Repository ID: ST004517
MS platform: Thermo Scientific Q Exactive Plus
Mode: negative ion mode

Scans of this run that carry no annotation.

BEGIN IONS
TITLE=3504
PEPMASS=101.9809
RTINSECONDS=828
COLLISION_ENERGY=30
54.2578 75
59.6772 73
65.5155 67
65.9776 71
67.0151 64
70.6220 100
71.7878 66
92.0727 74
END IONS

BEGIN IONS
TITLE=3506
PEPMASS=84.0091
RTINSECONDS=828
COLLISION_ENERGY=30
75.1445 37
84.0091 100
END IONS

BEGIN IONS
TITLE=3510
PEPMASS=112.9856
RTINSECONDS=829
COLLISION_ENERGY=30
56.1423 81
59.2612 85
94.1590 88
97.4408 100
END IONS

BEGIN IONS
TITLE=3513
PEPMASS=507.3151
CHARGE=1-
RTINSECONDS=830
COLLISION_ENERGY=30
67.9103 7
78.9590 2
96.9600 8
140.0122 2
152.9959 2
193.0880 1
461.3606 1
507.3145 100
END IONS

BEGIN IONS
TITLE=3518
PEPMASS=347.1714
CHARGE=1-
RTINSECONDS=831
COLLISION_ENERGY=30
217.0719 12
285.1354 6
301.1658 100
302.1674 8
347.1700 4
END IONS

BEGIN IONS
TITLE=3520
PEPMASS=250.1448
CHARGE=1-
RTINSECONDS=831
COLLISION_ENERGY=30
250.0911 1
250.1445 100
250.1988 1
END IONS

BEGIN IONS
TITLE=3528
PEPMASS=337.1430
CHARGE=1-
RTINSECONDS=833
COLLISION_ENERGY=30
50.6997 12
59.4615 12
67.9724 100
97.4419 45
169.7801 12
180.9701 25
237.2287 14
296.4023 13
END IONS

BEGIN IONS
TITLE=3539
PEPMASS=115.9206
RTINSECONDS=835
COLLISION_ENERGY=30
56.2897 81
70.5295 85
70.5665 75
79.3659 75
85.8261 100
103.5924 97
END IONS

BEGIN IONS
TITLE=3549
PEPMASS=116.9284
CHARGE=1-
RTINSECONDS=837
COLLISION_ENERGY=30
55.8890 26
62.6710 29
68.3857 100
85.9961 29
97.4417 59
END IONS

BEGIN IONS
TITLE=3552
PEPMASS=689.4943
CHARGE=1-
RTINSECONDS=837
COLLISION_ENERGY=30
67.8824 8
299.2590 100
300.2614 7
319.2251 3
321.2423 4
367.2464 70
368.2507 4
621.5071 20
622.5105 2
689.4955 6
END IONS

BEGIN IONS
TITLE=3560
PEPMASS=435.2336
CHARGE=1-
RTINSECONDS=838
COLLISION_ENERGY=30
112.9855 91
284.0395 4
299.2592 100
300.2646 6
367.2462 73
368.2528 4
395.9875 4
417.2919 4
END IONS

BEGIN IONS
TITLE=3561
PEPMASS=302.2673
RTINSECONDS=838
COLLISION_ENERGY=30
51.0766 3
74.8948 2
174.9729 2
302.2677 100
END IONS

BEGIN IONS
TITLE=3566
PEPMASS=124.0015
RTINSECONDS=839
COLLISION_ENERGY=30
52.5642 89
56.6748 83
68.7317 95
103.7399 89
115.4871 100
END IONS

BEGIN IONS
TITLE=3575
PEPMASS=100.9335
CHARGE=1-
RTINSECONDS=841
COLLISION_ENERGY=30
61.4484 81
83.6268 91
92.4658 100
92.5810 99
END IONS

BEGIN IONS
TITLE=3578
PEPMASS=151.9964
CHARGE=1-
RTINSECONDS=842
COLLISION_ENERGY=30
65.6106 29
67.1224 32
70.2693 51
84.9906 100
86.4694 28
89.2963 31
97.4408 40
113.3166 32
END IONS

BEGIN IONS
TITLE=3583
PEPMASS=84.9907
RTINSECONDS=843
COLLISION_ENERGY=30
58.0462 93
69.8751 100
77.3321 93
79.1171 84
79.1764 84
END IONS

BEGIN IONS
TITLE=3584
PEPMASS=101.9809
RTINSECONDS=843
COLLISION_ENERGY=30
51.6344 86
59.5809 82
68.2176 77
69.6805 72
70.8871 82
98.3978 100
END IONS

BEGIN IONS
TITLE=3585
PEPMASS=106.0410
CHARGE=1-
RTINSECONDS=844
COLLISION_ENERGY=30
51.9117 18
59.8855 16
68.1847 100
69.2982 19
97.4362 23
97.4418 37
END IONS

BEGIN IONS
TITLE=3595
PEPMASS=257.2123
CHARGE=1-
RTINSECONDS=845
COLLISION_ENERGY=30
59.9412 4
211.2067 41
257.2121 100
END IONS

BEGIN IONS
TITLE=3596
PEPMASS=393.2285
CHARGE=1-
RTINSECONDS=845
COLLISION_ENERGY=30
121.0294 17
124.0073 12
125.0112 2
166.0183 4
261.1875 2
309.1732 2
325.1824 2
349.2391 5
386.7963 2
393.2249 100
END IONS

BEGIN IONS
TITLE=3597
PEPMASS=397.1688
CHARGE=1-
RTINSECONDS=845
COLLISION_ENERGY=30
99.9256 25
100.9333 5
115.9204 24
116.9284 61
353.1816 3
367.1588 3
379.1600 5
397.1683 100
END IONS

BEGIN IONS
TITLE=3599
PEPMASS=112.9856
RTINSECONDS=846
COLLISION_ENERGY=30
56.0433 81
60.9030 100
70.7563 93
END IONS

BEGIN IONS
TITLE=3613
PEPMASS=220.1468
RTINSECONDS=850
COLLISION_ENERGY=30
78.0040 1
84.9906 5
106.0849 1
184.0310 1
193.1531 1
205.1236 7
220.1468 100
END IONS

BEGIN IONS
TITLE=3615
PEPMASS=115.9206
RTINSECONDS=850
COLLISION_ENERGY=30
55.4163 100
58.5340 92
71.6024 94
78.2644 100
82.4418 99
94.2439 84
98.3048 93
END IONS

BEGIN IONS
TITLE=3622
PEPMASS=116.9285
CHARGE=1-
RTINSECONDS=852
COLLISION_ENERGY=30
53.7490 100
67.5208 80
70.2796 91
70.7219 84
97.4366 91
100.6180 82
106.0335 84
END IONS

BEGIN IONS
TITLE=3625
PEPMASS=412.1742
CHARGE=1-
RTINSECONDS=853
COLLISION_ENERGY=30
101.9808 4
120.9034 4
121.0293 31
305.1755 29
345.1675 84
389.1581 100
390.1617 8
END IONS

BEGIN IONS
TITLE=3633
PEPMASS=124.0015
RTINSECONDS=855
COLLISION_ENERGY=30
54.8261 100
56.2401 84
58.9204 92
59.0057 88
88.6524 84
118.5453 89
END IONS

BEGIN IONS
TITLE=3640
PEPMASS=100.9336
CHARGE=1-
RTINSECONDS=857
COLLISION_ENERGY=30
52.2998 27
66.9830 24
68.5074 100
70.8903 24
89.0461 26
93.8201 24
97.4412 57
END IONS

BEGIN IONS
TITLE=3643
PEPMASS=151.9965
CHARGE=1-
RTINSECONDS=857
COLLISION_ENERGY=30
50.3424 44
70.2680 55
84.0093 79
84.9905 100
97.4400 58
112.5267 58
118.3815 51
122.6331 48
123.6673 43
END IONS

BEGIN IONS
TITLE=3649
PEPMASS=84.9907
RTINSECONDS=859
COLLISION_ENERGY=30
56.8968 100
80.6887 100
END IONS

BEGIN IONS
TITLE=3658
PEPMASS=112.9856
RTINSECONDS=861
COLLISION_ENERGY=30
55.3335 76
58.3519 76
59.4963 77
74.7069 100
80.2560 79
107.2685 78
END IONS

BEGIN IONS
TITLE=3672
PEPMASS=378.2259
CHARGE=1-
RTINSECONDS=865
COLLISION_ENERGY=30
72.9930 6
112.9859 8
269.2120 100
270.2170 5
309.2046 81
311.2205 92
323.1856 6
353.1946 41
354.1981 5
355.2107 81
END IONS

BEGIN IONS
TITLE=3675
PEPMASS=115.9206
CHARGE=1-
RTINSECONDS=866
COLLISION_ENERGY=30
57.1680 88
62.4028 83
65.6799 83
67.7221 92
76.9658 78
85.5719 87
97.4387 100
107.1417 92
111.7477 88
END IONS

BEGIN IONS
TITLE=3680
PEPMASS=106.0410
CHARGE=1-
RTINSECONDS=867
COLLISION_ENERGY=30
50.2429 11
67.7687 34
67.7726 100
75.4333 12
87.5874 13
94.3788 11
94.9291 13
94.9761 13
97.4394 81
END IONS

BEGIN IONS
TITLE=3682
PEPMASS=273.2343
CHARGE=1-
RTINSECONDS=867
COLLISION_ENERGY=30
86.8681 2
225.2215 10
226.2260 4
227.2290 28
235.2518 2
273.2336 100
END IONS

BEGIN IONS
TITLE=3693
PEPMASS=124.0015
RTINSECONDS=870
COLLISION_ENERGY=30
88.9153 100
END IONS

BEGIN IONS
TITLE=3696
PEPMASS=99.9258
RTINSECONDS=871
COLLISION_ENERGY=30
99.9257 100
END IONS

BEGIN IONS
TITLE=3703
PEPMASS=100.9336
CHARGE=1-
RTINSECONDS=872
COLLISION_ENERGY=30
54.9961 85
55.7084 93
59.7574 100
77.0114 77
END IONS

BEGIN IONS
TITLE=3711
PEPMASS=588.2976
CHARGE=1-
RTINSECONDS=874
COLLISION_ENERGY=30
96.9599 43
118.9421 9
465.8877 5
479.2855 27
481.2988 49
482.2993 6
503.2811 100
504.2872 13
546.9493 5
547.2732 36
END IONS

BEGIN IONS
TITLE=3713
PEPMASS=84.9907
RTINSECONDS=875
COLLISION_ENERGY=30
53.3220 67
54.2130 58
57.5817 58
63.8033 55
70.4550 100
72.6580 55
73.0023 54
78.0593 61
82.7515 49
END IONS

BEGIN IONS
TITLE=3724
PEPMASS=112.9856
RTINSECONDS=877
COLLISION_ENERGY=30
50.8361 100
64.7324 79
66.9851 94
92.0467 73
END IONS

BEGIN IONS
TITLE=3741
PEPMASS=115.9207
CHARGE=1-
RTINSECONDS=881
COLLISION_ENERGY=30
56.0636 66
58.2766 67
61.6528 76
93.8931 91
97.4390 100
101.0251 68
END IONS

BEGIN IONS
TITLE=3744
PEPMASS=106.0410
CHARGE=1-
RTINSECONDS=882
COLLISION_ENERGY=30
52.4454 19
67.0792 18
67.8546 17
68.1854 100
97.4394 53
END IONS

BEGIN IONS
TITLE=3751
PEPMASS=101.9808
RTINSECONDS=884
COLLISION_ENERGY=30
59.4012 100
83.5438 100
97.4396 91
END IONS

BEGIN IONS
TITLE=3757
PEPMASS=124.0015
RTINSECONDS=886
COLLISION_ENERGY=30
56.3775 76
56.5498 67
56.9672 90
60.2682 72
60.5082 85
97.4396 100
END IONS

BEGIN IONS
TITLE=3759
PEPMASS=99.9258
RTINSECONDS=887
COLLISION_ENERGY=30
52.1577 1
72.9929 1
82.0603 1
99.9256 100
END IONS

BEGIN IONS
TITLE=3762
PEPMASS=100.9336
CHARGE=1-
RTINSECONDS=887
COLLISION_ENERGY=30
52.0420 54
69.0464 100
69.0496 87
70.9702 51
END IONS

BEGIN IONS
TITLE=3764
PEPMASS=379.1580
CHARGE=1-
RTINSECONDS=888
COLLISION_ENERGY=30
84.9388 2
96.9598 4
99.9256 51
100.9261 2
100.9333 4
115.9205 25
116.9284 65
335.1706 2
375.1265 3
379.1574 100
END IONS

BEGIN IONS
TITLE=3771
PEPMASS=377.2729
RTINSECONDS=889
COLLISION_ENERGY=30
94.1237 25
94.8703 22
97.9313 61
113.9261 30
114.9340 100
214.1452 27
264.8123 23
281.1424 26
305.3212 26
END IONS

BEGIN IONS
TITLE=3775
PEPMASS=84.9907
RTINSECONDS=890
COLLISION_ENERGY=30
75.1945 97
79.5623 100
END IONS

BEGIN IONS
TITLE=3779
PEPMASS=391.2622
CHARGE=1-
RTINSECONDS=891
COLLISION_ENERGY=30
189.2040 81
269.7701 91
272.0302 100
END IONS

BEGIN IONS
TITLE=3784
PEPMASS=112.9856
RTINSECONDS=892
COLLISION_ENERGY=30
55.9040 84
73.7674 82
87.1987 92
97.4401 100
END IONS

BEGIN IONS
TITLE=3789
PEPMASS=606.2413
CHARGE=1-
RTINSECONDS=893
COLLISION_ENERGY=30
67.8345 30
67.8385 8
70.2047 4
84.0090 100
97.4116 4
97.4384 18
137.4328 4
222.5642 4
503.2149 38
540.7651 5
END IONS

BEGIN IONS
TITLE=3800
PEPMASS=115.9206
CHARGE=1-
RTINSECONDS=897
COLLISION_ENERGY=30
57.5677 85
65.2230 84
71.8413 100
END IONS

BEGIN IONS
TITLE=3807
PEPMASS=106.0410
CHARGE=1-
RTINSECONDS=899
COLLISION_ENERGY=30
56.8359 20
68.4962 100
79.7950 24
90.4880 20
97.4410 45
97.5512 25
END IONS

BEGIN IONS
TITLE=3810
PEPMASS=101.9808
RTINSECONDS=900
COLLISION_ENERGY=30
53.8021 100
53.9632 95
67.0442 84
74.5227 85
82.0281 100
END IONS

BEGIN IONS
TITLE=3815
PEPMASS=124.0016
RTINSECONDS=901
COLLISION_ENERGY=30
54.4885 95
58.8338 84
69.5833 94
97.4390 100
101.2858 77
118.9318 86
END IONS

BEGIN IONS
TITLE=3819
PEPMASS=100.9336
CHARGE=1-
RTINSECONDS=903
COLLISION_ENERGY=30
63.5459 100
74.3898 77
END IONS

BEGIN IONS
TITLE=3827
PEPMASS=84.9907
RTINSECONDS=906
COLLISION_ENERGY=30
55.4459 100
60.2645 82
69.3567 79
79.5041 99
END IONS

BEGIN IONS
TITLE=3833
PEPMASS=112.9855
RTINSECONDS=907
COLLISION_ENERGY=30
52.9875 73
59.4424 74
71.1087 100
71.4442 86
75.2262 73
78.0132 71
83.2446 83
END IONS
